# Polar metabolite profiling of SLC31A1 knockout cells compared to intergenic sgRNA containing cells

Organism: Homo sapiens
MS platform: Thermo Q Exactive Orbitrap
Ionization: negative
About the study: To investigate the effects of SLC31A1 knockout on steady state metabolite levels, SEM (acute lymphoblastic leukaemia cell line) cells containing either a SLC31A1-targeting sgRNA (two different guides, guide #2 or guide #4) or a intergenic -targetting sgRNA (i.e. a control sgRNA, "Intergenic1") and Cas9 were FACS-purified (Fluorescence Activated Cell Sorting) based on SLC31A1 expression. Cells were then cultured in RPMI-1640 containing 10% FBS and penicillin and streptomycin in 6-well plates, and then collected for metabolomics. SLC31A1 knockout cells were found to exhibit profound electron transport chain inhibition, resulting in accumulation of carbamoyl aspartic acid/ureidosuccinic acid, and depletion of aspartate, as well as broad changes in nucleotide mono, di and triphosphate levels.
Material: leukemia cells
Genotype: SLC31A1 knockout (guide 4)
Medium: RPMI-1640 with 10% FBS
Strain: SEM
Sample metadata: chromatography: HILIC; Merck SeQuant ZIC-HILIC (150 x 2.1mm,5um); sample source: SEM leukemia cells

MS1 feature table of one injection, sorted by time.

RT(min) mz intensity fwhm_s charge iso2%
8.06 185.969 9.4e5 14 - -
8.06 113.024 8.4e5 21 - -
8.06 202.036 6.5e5 25 - -
8.06 191.056 6.5e5 10 - -
8.06 278.069 5.5e5 9 - -
8.06 303.036 5.0e5 36 - -
8.06 363.057 5.0e5 21 - -
8.06 327.020 4.9e5 8 - -
8.06 391.069 4.1e5 22 - -
8.06 689.028 4.0e5 14 - -
8.06 203.020 4.0e5 14 - -
8.06 358.047 3.7e5 8 - -
8.06 463.089 3.7e5 23 - -
8.06 420.095 3.5e5 10 - -
8.06 123.009 3.3e5 23 - -
8.06 262.074 3.2e5 9 - -
8.06 194.993 3.1e5 16 - -
8.06 358.083 3.0e5 8 - -
8.06 139.040 2.9e5 32 - -
8.06 387.038 2.6e5 20 - -
8.06 124.040 2.3e5 20 - -
8.06 268.046 2.2e5 14 - -
8.06 265.002 2.2e5 10 - -
8.06 491.084 2.1e5 7 - -
8.06 241.035 2.0e5 21 - -
8.08 333.063 2.3e6 9 - -
8.08 359.079 1.3e6 10 - -
8.08 363.074 1.1e6 12 - -
8.08 352.069 8.1e5 9 - -
8.08 308.079 7.8e5 8 - -
8.08 350.054 7.1e5 9 - -
8.08 421.090 6.4e5 7 - -
8.08 243.051 5.0e5 21 - -
8.08 465.105 4.8e5 9 - -
8.08 493.100 4.8e5 10 - -
8.08 422.111 4.4e5 6 - -
8.08 409.079 4.1e5 11 - -
8.08 361.069 4.0e5 7 - -
8.08 436.078 4.0e5 8 - -
8.08 285.025 3.7e5 24 - -
